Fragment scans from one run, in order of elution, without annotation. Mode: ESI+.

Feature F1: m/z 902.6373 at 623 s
902.6397 100
900.6251 1
875.1275 1
874.6200 5
874.1219 15
874.0353 1
873.6171 19
745.1932 1
430.9229 1
226.9539 3

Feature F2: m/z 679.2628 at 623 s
677.5327 6
677.4868 7
366.1454 19
365.1420 100
338.1138 11
337.1101 42
226.9541 8

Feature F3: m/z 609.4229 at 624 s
609.4236 100
590.4075 1
590.0731 1
389.2563 1
226.9532 1

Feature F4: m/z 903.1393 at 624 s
903.1420 100
901.6335 17
901.1388 1
900.6340 1
875.1263 1
874.6216 2
874.1210 6
873.6185 8
362.9318 1
226.9541 1

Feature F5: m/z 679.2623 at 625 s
677.5153 7
677.4783 4
676.4944 4
366.1459 22
365.1412 100
338.1126 11
337.1092 54
226.9545 4

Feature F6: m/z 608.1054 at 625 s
606.4250 39
605.4291 61
563.3900 55
505.3408 74
447.2984 100
438.2946 49
389.2581 43
265.9643 48
226.9538 71
117.0933 54

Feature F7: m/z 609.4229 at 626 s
609.4231 100
447.2998 1

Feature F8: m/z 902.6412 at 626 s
902.6394 100
901.1306 1
874.1212 1
873.6144 1
737.5146 1
679.4656 1
621.4268 1
563.3883 1
505.3462 1
226.9560 1

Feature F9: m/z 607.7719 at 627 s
605.4749 32
605.4326 53
563.3845 63
505.3415 58
467.3141 61
447.2966 100
438.7975 38
438.2952 51
389.2570 78
380.2521 45

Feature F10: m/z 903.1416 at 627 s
903.1412 100
901.6308 11
737.5162 1
621.4252 1
447.3022 1

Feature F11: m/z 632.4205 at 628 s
610.7601 9
610.4258 30
610.0927 64
609.7574 100
609.4229 91
609.0856 11
608.7520 11
226.9546 24
158.9660 9

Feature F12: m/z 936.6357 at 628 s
904.6459 8
904.1446 24
903.6431 64
903.1401 98
902.6398 100
902.5556 4
902.1368 8
901.6357 8

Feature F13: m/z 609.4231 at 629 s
609.7574 100
609.4229 91
609.0856 7
608.7507 7

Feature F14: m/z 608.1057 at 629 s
563.3857 66
505.3395 87
467.3143 38
447.2996 100
438.2929 52
409.2745 45
389.2543 69
380.2503 46
371.2469 37
313.2050 34

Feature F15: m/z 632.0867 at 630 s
610.7627 6
610.4250 25
610.0931 60
609.7579 100
609.4232 90
609.0878 5
608.7520 7
226.9549 11
158.9670 5

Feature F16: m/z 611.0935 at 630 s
609.4228 100
609.0854 6
608.7504 6

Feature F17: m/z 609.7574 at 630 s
610.0914 62
609.7571 100
609.4224 95
609.0855 6
608.7502 6

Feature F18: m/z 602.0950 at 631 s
600.0789 42
599.7398 79
599.4083 71
467.3148 62
447.2977 100
438.2951 85
409.2718 78
389.2571 98
380.2520 78
117.0926 48

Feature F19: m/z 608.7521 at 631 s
608.7507 100
563.3827 8
505.3428 7
496.3361 4
467.3156 5
447.2974 9
438.2912 4
409.2691 4
389.2574 9
117.0930 4

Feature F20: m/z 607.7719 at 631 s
563.3809 74
505.3395 63
447.2995 100
438.2933 56
409.2732 46
389.2567 88
380.2497 36
371.2444 33
313.2028 35
117.0921 33

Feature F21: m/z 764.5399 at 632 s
764.5387 79
746.1949 10
745.8613 31
745.5266 60
745.1916 100
744.8575 86
226.9541 4

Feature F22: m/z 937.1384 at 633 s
904.6487 9
904.1415 23
903.6431 49
903.1411 96
902.6376 100

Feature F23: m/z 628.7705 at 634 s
628.7702 100
625.5100 5
610.7635 4
610.4275 12
610.0911 38
609.7568 65
609.4224 81
318.1814 4
317.1766 20
226.9535 4

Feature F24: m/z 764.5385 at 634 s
764.5394 100
746.1916 9
745.8595 21
745.5244 43
745.1927 80
744.8570 68

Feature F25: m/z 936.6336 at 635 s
933.1585 5
932.6619 8
904.6425 9
904.1462 23
903.6401 63
903.1417 94
902.6386 100

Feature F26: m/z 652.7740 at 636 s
652.7780 22
629.4416 8
629.1041 19
628.7686 25
628.4316 8
628.1006 8
609.7540 6
609.4222 6
338.1139 16
337.1093 100

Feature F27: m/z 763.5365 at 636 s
763.5341 43
746.1944 7
745.8605 20
745.5267 54
745.1917 100
744.8572 85
226.9557 10
216.9269 4

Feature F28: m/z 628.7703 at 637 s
628.7694 100
625.5076 1
610.4293 2
610.0889 3
609.7571 6
609.4227 7
409.2739 1
317.1761 3
226.9539 1

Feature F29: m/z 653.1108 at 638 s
653.1125 21
630.1099 4
629.7726 8
629.4395 29
629.1041 51
628.7700 52
628.4333 10
628.0978 12
338.1128 17
337.1093 100

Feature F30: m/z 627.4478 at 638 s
625.5056 50
610.0887 32
609.7565 82
609.4218 100
505.3405 33
447.2949 29
317.1790 96
226.9525 63
216.9255 60
158.9661 28

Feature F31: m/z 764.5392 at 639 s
764.5382 100
746.1940 2
745.8569 5
745.5257 13
745.1902 26
744.8570 19
496.3344 1
467.3184 2
226.9538 2

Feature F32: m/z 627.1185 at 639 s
625.5092 42
621.4272 40
609.4223 35
563.3879 36
505.3392 40
447.2964 40
389.2567 36
317.1752 100
226.9549 54
216.9256 46

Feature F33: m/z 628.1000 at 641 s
628.0974 100
621.4260 2
609.4227 2
563.3852 2
447.2974 3
438.2949 2
409.2710 2
389.2558 3
317.1773 4
226.9552 2

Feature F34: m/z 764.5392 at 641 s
764.5391 100
746.1912 2
745.8608 3
745.5251 9
745.1910 13
744.8560 12
467.3187 1
438.2932 1
409.2733 1
226.9551 2

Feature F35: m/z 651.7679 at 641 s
630.1068 8
629.7734 28
629.4384 58
629.1049 100
628.7700 94
628.4342 11
628.0982 11
338.1112 11
337.1090 53

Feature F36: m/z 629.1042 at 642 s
629.1039 100
317.1765 1

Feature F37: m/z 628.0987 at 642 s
628.0978 100
621.4276 4
563.3831 4
505.3410 4
447.2989 5
438.2960 3
409.2728 3
389.2568 3
317.1746 6
226.9551 3

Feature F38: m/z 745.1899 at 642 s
745.1914 100
743.5074 1
629.0993 1
525.3608 1
496.3386 1
467.3134 1
438.2955 1
380.2524 1
265.9647 1
226.9535 2

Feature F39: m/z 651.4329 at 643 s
630.1072 9
629.7729 27
629.4398 63
629.1047 100
628.7704 84
628.4321 6
628.0975 7
338.1138 7
337.1093 30

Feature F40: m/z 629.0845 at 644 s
629.0844 100
447.2839 1

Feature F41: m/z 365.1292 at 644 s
365.1293 100
243.0936 8
226.9473 16
161.0131 3
158.9605 47
90.9754 67

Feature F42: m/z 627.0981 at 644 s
621.4072 81
563.3676 66
505.3229 61
467.3024 61
447.2844 100
438.2798 53
409.2582 57
389.2444 69
380.2379 43
226.9464 45

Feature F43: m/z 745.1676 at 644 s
745.1673 100
741.4863 1
629.0864 2
496.3237 1
447.2879 1
438.2789 1
409.2566 1
265.9576 1
226.9468 3
158.9612 1

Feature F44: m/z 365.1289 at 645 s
365.1289 100
243.0976 3
226.9458 16
158.9614 37
129.9845 3
90.9753 57

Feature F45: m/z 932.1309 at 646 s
932.1312 100
930.6226 3
737.4894 1
621.4095 1
563.3642 1
226.9476 1

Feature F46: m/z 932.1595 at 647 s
932.1601 100
930.6473 2
621.4228 1
563.3826 1
117.0936 1

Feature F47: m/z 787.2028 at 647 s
765.8725 6
765.5391 17
765.2068 41
764.8724 64
764.5364 100
764.2018 83

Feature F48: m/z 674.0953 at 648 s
672.4607 85
672.1231 81
648.4528 16
648.1122 15
629.7728 27
629.4379 63
629.1049 100
628.7681 70
365.1396 29
337.1088 13

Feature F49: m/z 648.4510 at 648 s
648.4517 25
630.1100 5
629.7711 20
629.4385 46
629.1042 89
628.7679 100
337.1086 28

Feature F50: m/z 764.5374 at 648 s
764.5379 100
745.5244 1
745.1896 2
744.8536 2
737.5107 1
525.3599 1
496.3356 1
467.3114 1
226.9538 1
117.0926 1

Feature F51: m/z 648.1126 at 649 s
648.1166 59
630.1062 6
629.7722 17
629.4379 49
629.1039 91
628.7695 100
338.1120 4
337.1086 31

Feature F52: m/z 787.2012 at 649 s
765.8790 6
765.5416 16
765.2067 35
764.8728 63
764.5391 100
764.2028 83

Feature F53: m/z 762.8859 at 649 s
745.5241 50
745.1917 98
744.8520 100
525.3566 55
496.3340 51
467.3160 48
438.2896 39
409.2718 39
226.9544 50
216.9260 34

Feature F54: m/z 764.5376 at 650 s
764.5380 100
745.5294 1
745.1880 1
744.8557 1
679.4717 1
496.3340 1
467.3141 1
438.2937 1
409.2721 1
226.9537 1

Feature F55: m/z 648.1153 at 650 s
648.1162 100
630.1044 4
629.7731 10
629.4386 24
629.1042 51
628.7691 57
338.1140 3
337.1086 22

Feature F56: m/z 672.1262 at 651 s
672.1227 64
649.1177 18
648.7863 48
648.4512 78
648.1166 100
647.7779 30
647.4453 35
629.4386 31
629.1045 55
628.7698 38

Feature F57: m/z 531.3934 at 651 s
531.3926 100
529.3782 5
529.3321 3
230.9350 2
226.9551 6
158.9661 11
129.9924 2
90.9777 6

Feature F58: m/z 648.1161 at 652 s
648.1157 100
630.1091 1
629.7744 3
629.4384 10
629.1039 16
628.7692 18
338.1106 2
337.1087 12

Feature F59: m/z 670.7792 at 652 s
649.1181 33
648.7847 55
648.4520 96
648.1154 100
647.7787 28
647.4432 25
629.4326 9
629.1022 17
628.7653 14
226.9539 10

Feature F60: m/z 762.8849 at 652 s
745.1937 61
744.8555 83
554.3827 60
525.3541 63
496.3402 88
467.3126 100
438.2920 99
409.2722 83
380.2483 67
226.9529 99

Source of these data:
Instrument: impact
Run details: method: C18 reverse phase, positive ESI, Bruker Maxis Impact; run type: blank
Study: SEED Grants - - Fecal
Tags: GNPS, SEED Grants, Metabolomics, Fecal
Repository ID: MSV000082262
